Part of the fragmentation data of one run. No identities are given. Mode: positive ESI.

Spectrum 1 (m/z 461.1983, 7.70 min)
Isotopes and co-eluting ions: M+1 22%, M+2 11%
(116.0688, 179) (127.0839, 179) (133.0614, 179) (136.0443, 179) (144.0675, 179) (152.0502, 179) (157.1026, 179) (158.0569, 538) (175.1201, 999) (175.1294, 359) (184.0683, 179) (231.9865, 359) (255.1027, 179) (273.1138, 538) (273.1254, 359) (290.1429, 538) (304.1575, 359) (304.1722, 179)

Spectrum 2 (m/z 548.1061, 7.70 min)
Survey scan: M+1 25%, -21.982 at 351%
(70.0633, 105) (152.0502, 105) (230.1132, 105) (275.0074, 211) (275.0191, 105) (296.0731, 105) (337.0292, 105) (337.0447, 211) (344.0227, 105) (345.2123, 316) (362.0279, 211) (362.0386, 211) (404.0519, 105) (419.0433, 527) (419.0663, 422) (491.0770, 105) (503.0918, 105) (548.1034, 999)

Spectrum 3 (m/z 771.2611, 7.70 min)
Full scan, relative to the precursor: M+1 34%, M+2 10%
(324.0464, 999) (324.0692, 999) (403.1768, 500) (539.2502, 500) (567.9164, 500) (753.2253, 500) (753.2715, 500) (768.8555, 999) (768.8749, 500)

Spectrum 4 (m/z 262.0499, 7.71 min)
(43.0184, 28) (60.0806, 28) (70.0233, 28) (70.0633, 28) (71.0749, 85) (84.0417, 56) (84.0790, 247) (86.0946, 307) (88.0351, 85) (97.0241, 113) (129.0958, 56) (130.0844, 85) (139.0851, 56) (158.9486, 85) (166.9610, 56) (184.9674, 999) (202.9777, 56) (244.0239, 56)

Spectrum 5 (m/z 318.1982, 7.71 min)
(70.0633, 999) (81.0315, 333) (84.0790, 999) (86.0946, 666) (95.0603, 333) (97.0241, 333) (102.0526, 999) (112.0782, 333) (112.0886, 666) (116.0658, 333) (130.0844, 999) (130.0972, 666) (172.1151, 666) (189.1397, 666) (193.1027, 666) (238.1070, 666) (242.1091, 666) (284.1187, 666)

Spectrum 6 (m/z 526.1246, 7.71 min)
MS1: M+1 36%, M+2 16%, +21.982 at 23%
(133.0890, 271) (211.0138, 407) (212.0418, 271) (219.0186, 407) (219.0394, 407) (219.0602, 271) (231.0350, 271) (235.0055, 271) (235.0228, 407) (247.0162, 999) (247.0294, 979) (265.0189, 271) (265.0349, 271) (294.0552, 271) (322.0562, 407) (397.0884, 407) (451.0889, 676) (451.1247, 407)

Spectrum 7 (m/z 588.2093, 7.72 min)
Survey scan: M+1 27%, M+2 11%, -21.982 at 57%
(70.0562, 26) (86.0972, 26) (120.0723, 26) (269.0880, 26) (451.1307, 26) (468.1730, 52) (469.1373, 52) (469.1678, 52) (487.1458, 26) (487.1861, 26) (487.2047, 26) (526.2089, 52) (542.2435, 26) (544.1791, 26) (544.2087, 26) (570.1859, 26) (570.2061, 26) (588.2040, 999)

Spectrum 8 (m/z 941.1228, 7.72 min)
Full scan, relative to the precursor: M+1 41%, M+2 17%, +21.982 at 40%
(136.0607, 51) (348.0693, 51) (555.1101, 51) (555.1366, 51) (555.1631, 77) (594.0976, 51) (612.0521, 128) (612.0729, 216) (612.0938, 76) (612.1251, 51) (788.0508, 77) (788.0824, 77) (806.0340, 51) (806.0540, 51) (806.0818, 128) (806.0978, 51) (830.0638, 145) (941.1150, 999)

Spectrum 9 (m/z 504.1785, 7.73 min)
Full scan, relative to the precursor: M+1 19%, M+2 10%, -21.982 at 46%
(212.0377, 500) (289.0883, 999) (289.0979, 999) (358.1003, 500) (358.1216, 500) (389.1175, 500) (389.1674, 999) (459.1862, 500) (486.1662, 500) (486.2436, 500)

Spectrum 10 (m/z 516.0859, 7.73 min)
(104.0525, 156) (131.0397, 312) (162.0211, 312) (179.0395, 780) (179.0677, 156) (199.0668, 156) (208.9978, 312) (209.0120, 312) (231.0350, 312) (242.9845, 156) (245.0589, 780) (245.0677, 156) (266.9875, 468) (267.0013, 312) (387.0302, 776) (387.0496, 999) (441.0399, 312) (441.0664, 468)

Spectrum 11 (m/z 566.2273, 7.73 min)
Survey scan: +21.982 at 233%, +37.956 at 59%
(84.0391, 250) (126.0437, 250) (204.0864, 500) (204.0924, 250) (216.0982, 250) (226.0746, 250) (226.0936, 500) (244.0919, 999) (328.1268, 250) (329.0948, 250) (345.1366, 500) (345.1471, 500) (346.1137, 250) (356.1193, 250) (363.1411, 500) (446.1838, 250) (566.2266, 250)

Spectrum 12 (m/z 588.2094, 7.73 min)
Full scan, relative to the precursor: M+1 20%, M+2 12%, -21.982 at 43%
(70.0656, 65) (86.0933, 32) (127.0871, 32) (136.0607, 32) (344.1662, 32) (468.1578, 32) (469.1617, 97) (487.1426, 32) (526.2025, 65) (526.2347, 32) (570.2396, 65) (571.2131, 32) (588.2074, 999)

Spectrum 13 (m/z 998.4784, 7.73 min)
(470.2001, 36) (655.2827, 36) (995.2847, 36) (995.3778, 36) (998.4659, 999)

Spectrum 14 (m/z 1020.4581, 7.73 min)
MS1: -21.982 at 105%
(998.4792, 34) (1017.3053, 34) (1020.4586, 999)

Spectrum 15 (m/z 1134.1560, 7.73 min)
(272.1579, 999) (273.1510, 333) (371.1567, 333) (470.1941, 333) (470.2093, 666) (470.2428, 333) (488.1946, 333) (488.2288, 999) (488.2567, 333) (497.2465, 666) (497.2966, 333) (498.2717, 666) (498.2905, 333) (568.2883, 666) (568.3084, 666) (1020.4362, 666) (1020.4631, 666) (1134.1719, 999)

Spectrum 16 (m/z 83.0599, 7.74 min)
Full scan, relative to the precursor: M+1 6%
(42.0333, 999)

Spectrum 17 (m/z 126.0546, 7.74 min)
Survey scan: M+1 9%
(81.0428, 999)

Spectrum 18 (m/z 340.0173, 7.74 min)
(70.0644, 500) (70.0703, 500) (83.0590, 500) (123.0484, 500) (136.0574, 999) (136.0672, 500) (164.9299, 500) (178.9304, 500) (262.9297, 500)

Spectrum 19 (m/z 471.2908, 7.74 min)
(70.0668, 45) (72.0807, 999) (97.0268, 45) (112.0514, 179) (116.0658, 45) (136.0590, 179) (169.1378, 45) (199.1044, 45) (212.0274, 45) (226.1611, 45) (227.1025, 90) (245.1050, 45) (289.0213, 45) (306.0352, 45) (325.2237, 45) (330.0590, 135) (372.2105, 90) (372.2430, 90)

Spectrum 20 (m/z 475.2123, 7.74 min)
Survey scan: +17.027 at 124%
(70.0621, 500) (112.0886, 250) (175.1127, 250) (175.1201, 250) (244.1270, 250) (252.0929, 250) (269.1133, 500) (287.1133, 250) (287.1371, 500) (304.1501, 999) (380.1387, 250)

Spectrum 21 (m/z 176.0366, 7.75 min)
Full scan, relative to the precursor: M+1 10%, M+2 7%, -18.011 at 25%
(58.9974, 167) (68.0478, 167) (70.0586, 167) (71.0690, 501) (71.0773, 167) (74.0058, 501) (85.0080, 167) (85.0132, 167) (97.0476, 167) (100.0200, 501) (102.0341, 334) (102.0412, 167) (112.0261, 999) (114.0415, 167) (130.0218, 334) (130.0282, 167)

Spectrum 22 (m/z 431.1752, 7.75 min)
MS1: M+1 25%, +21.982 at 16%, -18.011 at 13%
(70.0680, 999) (84.0391, 333) (98.9870, 666) (127.0839, 333) (136.0574, 333) (141.0592, 333) (148.0550, 999) (148.0652, 333) (155.0801, 999) (159.0726, 333) (187.0602, 333) (187.0736, 333) (213.0743, 333) (213.0907, 666) (220.1347, 333) (241.0715, 333) (259.0862, 666) (284.1329, 999)

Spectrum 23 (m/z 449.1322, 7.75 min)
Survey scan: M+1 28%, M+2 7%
(76.0212, 400) (88.0233, 200) (114.0550, 200) (148.0567, 200) (179.0300, 200) (179.0489, 999) (179.0677, 200) (191.0519, 599) (199.0409, 200) (217.0701, 400) (233.0492, 200) (233.0750, 400) (308.0765, 200) (308.0913, 200) (317.9411, 200) (320.0418, 200) (320.0795, 200) (374.1079, 400)

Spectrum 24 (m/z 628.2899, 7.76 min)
(70.0597, 139) (133.0760, 139) (169.0976, 139) (231.0435, 139) (235.0744, 139) (235.1046, 139) (269.1525, 139) (297.1500, 999) (332.1506, 418) (332.1659, 139) (346.0247, 139) (442.2003, 139) (460.1893, 139) (460.2134, 139) (513.2379, 139) (515.2231, 139) (611.2282, 279) (626.3322, 279)

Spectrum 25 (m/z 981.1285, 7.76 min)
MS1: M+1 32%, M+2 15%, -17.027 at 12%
(136.0590, 22) (152.0623, 67) (330.0692, 22) (444.0876, 45) (652.0453, 45) (652.0705, 67) (652.0956, 22) (812.0411, 22) (828.0567, 45) (828.1093, 22) (830.0757, 127) (830.1162, 45) (846.0834, 89) (846.0956, 45) (846.1161, 67) (963.1021, 45) (963.1370, 67) (981.1398, 999)

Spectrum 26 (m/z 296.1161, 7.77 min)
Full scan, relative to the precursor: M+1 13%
(56.0476, 535) (56.0539, 535) (61.0100, 267) (74.0215, 134) (74.0578, 535) (75.0284, 134) (84.0378, 134) (84.0532, 134) (97.0227, 401) (101.0584, 134) (102.0582, 999) (120.9654, 134) (149.0209, 134) (184.0796, 401) (187.0332, 134) (198.0113, 134)

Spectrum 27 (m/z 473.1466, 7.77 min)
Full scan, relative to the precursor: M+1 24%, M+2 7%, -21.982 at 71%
(123.0515, 49) (156.0317, 25) (220.0616, 25) (220.0741, 25) (225.0783, 25) (226.0596, 62) (235.0872, 25) (238.0786, 37) (243.0763, 25) (243.0917, 49) (253.0352, 49) (262.1441, 25) (270.1123, 25) (353.1103, 106) (353.1288, 37) (358.1293, 109) (456.1045, 37) (473.1418, 999)

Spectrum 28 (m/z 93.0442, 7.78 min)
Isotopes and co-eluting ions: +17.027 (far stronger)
(66.0275, 999) (93.0474, 999)

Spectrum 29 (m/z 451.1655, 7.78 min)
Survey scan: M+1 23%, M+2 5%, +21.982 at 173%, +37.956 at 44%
(84.0429, 309) (87.0503, 112) (96.0383, 56) (126.0562, 999) (134.0405, 56) (138.0511, 84) (168.0211, 84) (168.0611, 56) (171.0381, 56) (186.0735, 84) (189.0468, 165) (200.9326, 84) (204.0882, 243) (213.0516, 140) (214.0331, 190) (230.0874, 84) (231.0583, 364) (248.0949, 482)

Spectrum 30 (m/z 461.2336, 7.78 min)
(70.0585, 131) (84.0725, 131) (84.0841, 131) (126.0483, 131) (129.0589, 131) (129.0972, 262) (130.0442, 131) (130.0858, 262) (147.1109, 524) (147.1211, 131) (172.1112, 131) (213.0844, 262) (218.1479, 656) (218.1666, 524) (244.0829, 656) (287.1536, 262) (333.1781, 262) (461.2296, 999)

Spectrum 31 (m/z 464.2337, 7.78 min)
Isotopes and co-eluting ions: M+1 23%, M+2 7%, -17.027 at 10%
(84.0467, 95) (84.0828, 63) (126.0483, 416) (126.0594, 297) (129.1020, 158) (129.1084, 187) (147.1143, 95) (204.0842, 126) (209.0890, 95) (226.1187, 200) (243.1288, 63) (243.1464, 63) (244.1290, 225) (244.1444, 63) (261.1530, 999) (264.1546, 63) (447.1902, 95) (464.2282, 273)

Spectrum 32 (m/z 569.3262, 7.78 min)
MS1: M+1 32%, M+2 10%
(70.0632, 111) (129.1020, 45) (130.0858, 22) (147.1092, 89) (147.1177, 22) (227.0897, 45) (227.1024, 45) (343.2254, 299) (423.2186, 67) (454.2427, 45) (472.2526, 45) (533.2947, 67) (533.3272, 89) (551.3483, 45) (555.7819, 45) (556.2690, 45) (556.2955, 67) (569.3300, 999)

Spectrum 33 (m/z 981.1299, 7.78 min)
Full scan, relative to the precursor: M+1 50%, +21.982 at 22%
(346.0480, 87) (444.0932, 175) (636.0651, 350) (636.0899, 531) (636.1218, 87) (652.0521, 87) (716.0167, 175) (730.2322, 262) (812.0366, 87) (812.1127, 87) (829.9983, 87) (830.0793, 999) (830.1440, 260) (846.0624, 262) (846.0788, 175) (846.1319, 87) (945.0541, 87) (963.1146, 87)

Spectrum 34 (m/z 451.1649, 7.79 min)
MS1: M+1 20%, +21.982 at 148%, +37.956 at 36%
(84.0430, 209) (87.0583, 146) (126.0564, 999) (138.0496, 58) (168.0267, 58) (168.0595, 58) (171.0328, 87) (185.0515, 87) (186.0679, 87) (189.0470, 192) (200.9329, 168) (204.0904, 207) (213.0559, 146) (214.0375, 146) (230.0706, 87) (230.0877, 117) (231.0692, 420) (248.0863, 547)

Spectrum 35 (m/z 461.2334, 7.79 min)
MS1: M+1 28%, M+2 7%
(70.0621, 225) (70.0680, 225) (84.0816, 112) (129.1038, 225) (130.0844, 225) (136.0460, 112) (147.1025, 225) (147.1127, 338) (175.1109, 112) (184.0722, 112) (187.0679, 112) (200.1409, 225) (213.0805, 112) (218.1357, 225) (218.1482, 338) (244.0898, 450) (443.2265, 225) (461.2331, 999)

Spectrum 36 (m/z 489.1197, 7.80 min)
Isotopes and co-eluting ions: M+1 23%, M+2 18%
(184.0703, 234) (212.0418, 117) (213.0395, 117) (241.0956, 117) (245.0831, 117) (245.1051, 117) (259.0728, 117) (260.0893, 117) (264.0361, 352) (353.1000, 117) (360.0495, 234) (374.0891, 117) (378.0486, 117) (378.0841, 117) (471.1910, 117) (473.1453, 117) (489.1142, 999)

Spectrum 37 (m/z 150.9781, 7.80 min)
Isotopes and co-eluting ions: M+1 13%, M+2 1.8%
(43.0165, 333) (80.9746, 999)

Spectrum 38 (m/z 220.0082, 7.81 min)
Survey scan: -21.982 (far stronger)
(72.0426, 333) (96.0397, 333) (122.0311, 999) (177.1174, 333)

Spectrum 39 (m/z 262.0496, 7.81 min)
(44.0205, 27) (60.0752, 27) (71.0726, 80) (76.0384, 27) (84.0790, 299) (86.0933, 416) (88.0457, 53) (97.0172, 27) (97.0255, 80) (99.0359, 27) (129.1054, 107) (130.0876, 80) (158.9539, 80) (166.9501, 53) (184.9636, 999) (202.9818, 80) (209.0872, 53) (244.0371, 80)

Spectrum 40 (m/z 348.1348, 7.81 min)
(84.0443, 29) (90.0507, 26) (97.0269, 80) (136.0624, 999) (156.0634, 20)

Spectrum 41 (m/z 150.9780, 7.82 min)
(80.9733, 999) (104.9691, 999)

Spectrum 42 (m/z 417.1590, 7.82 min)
(70.0668, 999) (102.0555, 200) (110.0671, 200) (116.0749, 400) (122.0280, 200) (126.0548, 200) (127.0459, 200) (127.0871, 400) (129.0974, 200) (134.0390, 200) (140.0463, 400) (141.0592, 200) (155.0784, 400) (187.0583, 400) (201.9999, 400) (220.0118, 599) (284.1282, 400) (400.2056, 400)

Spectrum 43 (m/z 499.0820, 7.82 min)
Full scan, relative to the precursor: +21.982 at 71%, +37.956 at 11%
(72.0783, 92) (76.0360, 183) (76.0409, 92) (181.0004, 183) (186.0718, 183) (192.0205, 92) (198.0312, 999) (204.0864, 92) (284.0501, 183) (476.7497, 92)

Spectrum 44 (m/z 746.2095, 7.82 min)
(547.3537, 56) (746.2074, 999)

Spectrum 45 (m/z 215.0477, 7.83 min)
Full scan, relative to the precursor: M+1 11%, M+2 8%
(122.9954, 999)

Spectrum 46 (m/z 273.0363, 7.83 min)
(60.0545, 333) (69.0262, 333) (69.0343, 333) (70.0644, 333) (85.0248, 333) (87.0451, 333) (97.0227, 666) (97.0282, 999) (98.9841, 666) (98.9925, 666) (152.0692, 666)

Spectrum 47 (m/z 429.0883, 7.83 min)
(122.0217, 34) (124.0214, 34) (130.0490, 155) (131.0445, 34) (136.0606, 999) (137.0607, 979) (177.0257, 51) (177.0406, 34) (179.0338, 85) (179.0469, 34) (197.0179, 34) (199.0726, 34) (237.0131, 34) (249.0499, 34) (251.0831, 34) (251.1121, 34) (300.0419, 85) (349.0739, 141)

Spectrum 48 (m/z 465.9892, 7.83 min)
(97.0227, 128) (126.0500, 128) (134.9875, 128) (168.0685, 128) (181.0513, 128) (181.0626, 257) (184.0587, 128) (200.9208, 128) (206.0523, 128) (216.9066, 257) (216.9148, 128) (232.9548, 128) (244.0896, 128) (250.0977, 257) (254.1205, 128) (256.0799, 257) (256.1024, 257) (288.0665, 999)

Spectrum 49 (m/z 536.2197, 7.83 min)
(87.0529, 250) (126.0547, 749) (156.1511, 250) (186.0851, 500) (187.0620, 250) (204.0963, 999) (212.0437, 250) (253.0844, 250) (263.0778, 250) (281.0430, 749) (316.1071, 250) (333.1346, 250) (415.0170, 250) (536.2195, 500)

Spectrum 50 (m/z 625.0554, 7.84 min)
(70.0656, 135) (84.0803, 45) (104.0482, 45) (112.0469, 45) (136.0623, 135) (186.0755, 45) (204.0822, 180) (204.0963, 45) (324.0184, 45) (324.0462, 90) (348.0743, 90) (404.9986, 45) (427.9759, 45) (428.0282, 999) (496.1657, 45) (607.1736, 90)

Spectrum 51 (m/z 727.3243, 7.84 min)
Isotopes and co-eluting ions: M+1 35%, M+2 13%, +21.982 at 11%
(70.0668, 24) (269.1547, 24) (279.0958, 24) (297.1572, 24) (302.1267, 49) (408.1834, 24) (426.2044, 166) (431.1680, 24) (488.2378, 24) (523.2279, 24) (580.2388, 24) (709.3432, 73) (725.0281, 24) (725.0773, 24) (727.3343, 999)

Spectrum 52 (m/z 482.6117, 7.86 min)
(126.0515, 500) (133.0581, 500) (177.0238, 500) (204.0782, 999) (204.0902, 500) (336.0314, 500)

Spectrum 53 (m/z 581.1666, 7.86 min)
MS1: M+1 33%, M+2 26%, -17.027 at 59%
(86.0985, 73) (209.0951, 73) (227.1046, 73) (231.0477, 73) (296.1140, 73) (296.1262, 73) (355.0644, 73) (371.1673, 146) (395.1053, 73) (437.1086, 73) (452.0919, 73) (484.1075, 73) (506.1314, 73) (579.3590, 73) (581.1632, 999)

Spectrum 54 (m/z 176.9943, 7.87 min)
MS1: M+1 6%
(41.0398, 164) (50.0155, 41) (51.0273, 205) (55.0193, 41) (67.0201, 41) (69.0367, 294) (80.9758, 405) (97.0269, 211) (98.9856, 999) (102.0867, 41) (149.0055, 41) (158.9875, 123) (158.9946, 41) (176.9977, 41)

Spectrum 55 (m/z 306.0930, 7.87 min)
(46.0640, 333) (88.0404, 666) (99.0569, 666) (102.0540, 999) (130.0395, 333) (131.0397, 333) (142.0489, 333) (143.0472, 333) (158.0905, 333) (159.0354, 333) (164.0270, 333) (184.0912, 333) (185.0457, 333) (203.0618, 333)

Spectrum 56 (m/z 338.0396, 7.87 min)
(46.0640, 999) (46.0707, 333) (57.0674, 333) (69.0694, 666) (71.0820, 333) (97.0947, 333) (107.0830, 333) (109.0976, 666) (115.0763, 333) (125.0769, 333) (126.0674, 666) (135.1116, 666) (145.0119, 333) (179.0470, 333)

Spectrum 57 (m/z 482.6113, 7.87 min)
(70.0680, 500) (84.0455, 999) (126.0484, 500) (130.0411, 500) (133.0565, 999) (204.0863, 500) (250.0244, 500) (336.0264, 500) (336.1424, 500)

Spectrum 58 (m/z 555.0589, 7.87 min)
(70.0633, 47) (74.0639, 47) (134.0406, 94) (213.1215, 47) (227.0539, 47) (244.3071, 47) (245.0764, 999) (263.0984, 234) (555.0603, 47)

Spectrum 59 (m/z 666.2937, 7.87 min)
(120.0753, 95) (136.0574, 189) (137.0542, 95) (226.1105, 95) (245.0720, 189) (321.1791, 95) (365.1280, 95) (374.0509, 95) (408.2006, 95) (429.0233, 95) (429.0495, 95) (430.0193, 189) (430.0426, 95) (430.0659, 95) (524.0385, 95) (525.0394, 95) (526.0509, 189) (666.2889, 999)

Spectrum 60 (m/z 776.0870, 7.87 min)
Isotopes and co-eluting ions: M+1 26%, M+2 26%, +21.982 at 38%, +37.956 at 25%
(86.0933, 50) (355.0566, 101) (355.0699, 300) (409.0840, 50) (484.1171, 999)

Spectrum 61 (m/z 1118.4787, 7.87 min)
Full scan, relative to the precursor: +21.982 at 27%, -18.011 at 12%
(486.2435, 63) (633.2582, 63) (702.2764, 63) (702.2950, 126) (732.3304, 63) (771.3004, 63) (789.3491, 63) (803.3829, 63) (858.3120, 63) (858.3326, 63) (987.3560, 250) (987.3914, 364) (987.4355, 340) (1005.3511, 126) (1005.3823, 189) (1005.4045, 126) (1005.4402, 189) (1118.4626, 999)

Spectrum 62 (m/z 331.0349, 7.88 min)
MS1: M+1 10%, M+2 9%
(42.0369, 48) (58.9964, 48) (76.0176, 48) (76.0335, 95) (76.0384, 48) (81.0327, 48) (84.0429, 351) (112.0172, 238) (113.0278, 95) (114.0340, 305) (125.0675, 95) (125.0737, 190) (130.0298, 999) (140.0164, 190) (169.0556, 625) (187.0544, 95) (215.0563, 143) (233.0471, 95)

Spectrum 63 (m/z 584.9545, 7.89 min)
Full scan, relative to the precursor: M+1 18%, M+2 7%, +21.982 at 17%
(176.9977, 999) (256.9622, 25) (273.0023, 25) (274.9678, 73) (274.9888, 49) (292.9790, 455) (370.9618, 25) (370.9780, 25) (370.9969, 37)

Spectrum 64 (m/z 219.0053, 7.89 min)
(65.0412, 999) (70.0691, 500) (72.0878, 500) (83.0475, 500) (84.0454, 999) (84.0828, 999) (98.0886, 500) (98.9729, 500) (121.0225, 500) (136.9258, 500) (146.0679, 500)

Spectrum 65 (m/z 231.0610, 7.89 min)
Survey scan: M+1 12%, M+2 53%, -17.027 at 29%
(70.0656, 999) (84.0429, 333) (96.0396, 333) (97.0268, 333) (98.9827, 333)

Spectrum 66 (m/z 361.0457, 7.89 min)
(84.0815, 250) (88.0206, 250) (96.0424, 250) (97.0074, 250) (100.0200, 250) (102.0582, 500) (116.0112, 250) (116.0218, 250) (126.0341, 749) (129.0924, 250) (134.0535, 250) (142.0304, 999) (152.0171, 500) (160.0398, 500) (181.0531, 749) (245.0652, 500) (263.0663, 500) (269.1246, 500)

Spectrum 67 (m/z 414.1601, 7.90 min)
(70.0632, 42) (73.0274, 42) (74.0541, 42) (84.0390, 42) (86.0997, 85) (97.0309, 85) (110.0684, 127) (110.0743, 127) (130.0474, 42) (143.0605, 42) (156.0790, 999) (170.0527, 42) (178.1023, 42) (183.1523, 42) (241.0779, 85) (246.1002, 212) (246.1113, 85) (264.1089, 85)

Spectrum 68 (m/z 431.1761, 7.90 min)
(46.0649, 200) (68.0547, 200) (70.0632, 999) (86.0945, 200) (136.0573, 200) (137.0573, 200) (137.0705, 200) (148.0583, 200) (187.0677, 200) (199.1003, 400) (199.1161, 400) (209.0809, 200) (213.0823, 200) (227.1024, 599) (230.1109, 200) (298.1414, 200) (344.0980, 200) (351.0614, 200)

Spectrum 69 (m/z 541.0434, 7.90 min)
(70.0632, 117) (88.0403, 58) (134.0470, 117) (189.0468, 58) (189.0603, 58) (213.0577, 117) (214.0290, 175) (231.0540, 175) (249.0764, 999) (343.0874, 58) (355.0749, 58) (381.0843, 58) (495.1957, 117)

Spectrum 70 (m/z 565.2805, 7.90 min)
(70.0691, 171) (72.0830, 171) (129.1036, 342) (177.0032, 171) (218.9935, 171) (225.1288, 171) (226.1061, 171) (226.1251, 171) (243.1507, 171) (273.0253, 342) (327.1751, 171) (344.1867, 171) (344.1971, 171) (345.2068, 342) (362.2094, 999) (428.2403, 171) (445.2518, 171) (547.2512, 171)

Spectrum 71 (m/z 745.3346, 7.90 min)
(380.1851, 333) (398.2145, 333) (419.1695, 333) (440.2047, 333) (451.2317, 333) (469.2281, 333) (484.1198, 333) (587.2325, 333) (587.2700, 999) (587.2904, 333) (598.2658, 333) (745.3278, 999)

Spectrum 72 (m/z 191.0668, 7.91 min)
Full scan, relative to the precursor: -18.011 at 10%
(88.0206, 999)

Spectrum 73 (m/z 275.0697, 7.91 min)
(72.0461, 333) (84.0751, 333) (84.0841, 333) (85.0520, 666) (98.0051, 333) (98.0927, 333) (98.9813, 333) (98.9925, 333) (112.0305, 666) (112.0365, 333) (113.0277, 666) (116.0157, 999) (126.0389, 333) (130.0297, 333) (142.0254, 333) (172.0375, 333) (176.9864, 666)

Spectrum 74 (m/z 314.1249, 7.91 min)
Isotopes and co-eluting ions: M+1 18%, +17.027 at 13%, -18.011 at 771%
(110.0714, 500) (122.0527, 500) (212.1152, 999) (240.0840, 500) (240.1036, 999)

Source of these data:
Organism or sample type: Homo sapiens
MS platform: ABI Sciex 6600 TripleTOF
Genotype: wild type
Material: Cultured cells
Strain: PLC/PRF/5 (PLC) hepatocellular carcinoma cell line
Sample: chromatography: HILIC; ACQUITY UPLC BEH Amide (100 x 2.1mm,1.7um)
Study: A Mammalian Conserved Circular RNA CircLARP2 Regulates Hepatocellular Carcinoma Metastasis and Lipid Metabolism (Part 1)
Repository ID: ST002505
